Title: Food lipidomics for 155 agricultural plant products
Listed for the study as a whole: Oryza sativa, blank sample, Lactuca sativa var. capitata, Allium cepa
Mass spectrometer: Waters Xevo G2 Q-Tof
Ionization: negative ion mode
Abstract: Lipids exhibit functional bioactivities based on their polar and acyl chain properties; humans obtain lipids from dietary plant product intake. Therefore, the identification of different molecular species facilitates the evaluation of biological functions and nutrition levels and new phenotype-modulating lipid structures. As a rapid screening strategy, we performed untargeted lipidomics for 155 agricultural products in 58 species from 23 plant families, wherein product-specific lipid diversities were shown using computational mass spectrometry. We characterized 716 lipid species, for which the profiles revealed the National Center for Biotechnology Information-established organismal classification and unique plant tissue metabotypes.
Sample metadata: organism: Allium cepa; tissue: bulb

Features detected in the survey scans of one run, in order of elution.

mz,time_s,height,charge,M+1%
189.859,3,3.0e2,-,-
252.994,3,2.9e2,-,-
164.835,3,2.0e2,-,-
184.956,3,2.3e2,-,-
671.471,3,2.1e2,-,-
295.043,4,2.2e2,-,-
162.840,4,4.8e2,-,-
305.939,4,2.2e2,-,-
256.954,4,3.7e2,-,-
136.866,4,3.5e2,-,-
134.033,4,2.8e2,-,-
221.846,5,6.3e2,-,-
107.026,5,2.3e2,-,-
168.884,5,6.9e2,-,-
199.807,5,3.0e2,-,-
206.977,5,2.5e2,-,-
261.896,6,3.3e2,-,-
341.054,6,2.6e2,-,-
1030.441,6,2.0e2,-,-
137.012,6,2.5e2,-,-
178.980,6,3.1e2,-,-
134.986,6,2.6e2,-,-
187.865,6,6.0e2,-,-
298.999,7,2.0e2,-,-
355.087,7,1.8e2,-,-
257.815,7,2.7e2,-,-
253.001,7,5.9e2,-,-
197.808,7,4.9e2,-,-
182.924,7,3.4e2,-,-
125.875,7,2.6e2,-,-
199.803,7,2.5e2,-,-
320.713,8,4.5e2,-,-
223.840,8,2.2e2,-,-
178.975,8,3.7e2,-,-
195.811,8,3.4e2,-,-
132.871,8,4.2e2,-,-
259.816,8,2.0e2,-,-
295.040,8,2.5e2,-,-
178.979,9,4.2e2,-,-
197.812,9,5.8e2,-,-
